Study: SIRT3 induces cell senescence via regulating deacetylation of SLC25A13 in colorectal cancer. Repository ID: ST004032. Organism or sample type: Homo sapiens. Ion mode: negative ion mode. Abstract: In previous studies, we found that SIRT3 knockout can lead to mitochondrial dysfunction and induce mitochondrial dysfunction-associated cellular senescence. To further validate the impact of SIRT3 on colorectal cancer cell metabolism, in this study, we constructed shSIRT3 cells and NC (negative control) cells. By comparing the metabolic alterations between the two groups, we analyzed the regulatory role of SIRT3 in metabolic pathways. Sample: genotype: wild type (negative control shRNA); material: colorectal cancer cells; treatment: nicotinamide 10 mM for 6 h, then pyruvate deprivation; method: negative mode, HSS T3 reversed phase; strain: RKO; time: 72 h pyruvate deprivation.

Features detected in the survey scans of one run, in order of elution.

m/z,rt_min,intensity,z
369.226,10.28,5.3e5,1
371.242,10.28,2.1e5,-
180.971,10.28,1.8e5,-
504.269,10.29,1.1e6,-
225.112,10.29,3.1e5,-
436.313,10.29,2.6e5,-
155.069,10.29,2.2e5,-
439.290,10.29,2.0e5,-
873.569,10.31,3.2e5,-
473.143,10.31,1.7e5,-
226.107,10.31,1.7e5,-
165.076,10.32,1.7e5,-
396.085,10.36,1.9e6,1
828.421,10.36,1.6e6,1
285.125,10.36,1.2e6,-
667.187,10.36,1.2e6,1
418.067,10.36,9.5e5,1
433.015,10.36,8.0e5,-
369.066,10.36,6.2e5,-
379.095,10.36,4.9e5,-
117.033,10.36,4.3e5,-
493.931,10.36,2.8e5,-
481.020,10.36,2.5e5,-
451.989,10.36,2.5e5,-
418.106,10.36,2.1e5,-
521.259,10.36,2.0e5,-
131.035,10.36,1.8e5,-
193.046,10.36,1.7e5,-
94.003,10.36,1.7e5,-
158.059,10.36,1.7e5,-
391.048,10.36,1.6e5,-
296.112,10.36,1.6e5,-
135.893,10.36,1.6e5,-
134.045,10.37,2.0e6,-
527.354,10.37,1.5e6,-
297.152,10.37,1.3e6,-
770.379,10.37,4.4e5,-
91.028,10.37,3.1e5,-
199.803,10.37,1.8e5,-
478.256,10.37,1.7e5,-
143.044,10.39,1.8e5,-
355.063,10.39,1.5e5,-
310.162,10.41,1.9e6,-
737.506,10.41,1.5e6,1
498.168,10.41,8.1e5,-
305.170,10.41,7.7e5,-
278.151,10.41,7.6e5,-
342.100,10.41,5.2e5,-
222.112,10.41,5.0e5,-
225.148,10.41,4.1e5,-
243.172,10.41,3.8e5,-
264.157,10.41,2.0e5,-
92.927,10.41,1.6e5,-
329.232,10.42,1.9e6,1
491.191,10.42,4.5e5,-
510.318,10.42,4.2e5,-
453.280,10.42,3.7e5,-
457.149,10.42,2.1e5,-
763.526,10.42,1.9e5,-
526.163,10.44,2.0e6,1
412.316,10.44,1.1e6,1
159.101,10.44,4.8e5,-
298.155,10.44,2.7e5,-
915.580,10.44,2.1e5,-
104.023,10.44,2.0e5,-
133.050,10.46,3.1e5,-
146.964,10.47,2.0e6,-
248.079,10.47,1.0e6,-
178.086,10.47,3.7e5,-
112.050,10.47,3.2e5,-
244.136,10.47,2.9e5,-
505.273,10.49,2.8e5,-
96.836,10.51,4.5e5,-
528.291,10.51,2.2e5,-
146.044,10.51,2.0e5,-
114.054,10.51,1.5e5,-
248.096,10.52,9.7e5,-
255.116,10.52,7.2e5,-
311.092,10.52,3.7e5,-
153.867,10.52,2.2e5,-
113.987,10.52,1.8e5,-
201.148,10.52,1.6e5,-
932.616,10.54,5.3e5,1
685.197,10.54,3.5e5,-
248.580,10.54,3.2e5,-
163.038,10.54,3.0e5,-
436.257,10.54,2.2e5,-
443.169,10.56,9.0e5,1
255.065,10.56,5.4e5,-
546.279,10.56,5.1e5,-
227.127,10.56,5.0e5,-
221.080,10.56,2.0e5,-
526.255,10.57,2.6e5,-
253.143,10.57,1.7e5,-
536.207,10.59,3.0e5,-
635.258,10.59,2.8e5,-
539.317,10.59,1.6e5,-
129.974,10.61,3.7e5,-
96.836,10.61,3.4e5,-
226.068,10.61,2.4e5,-
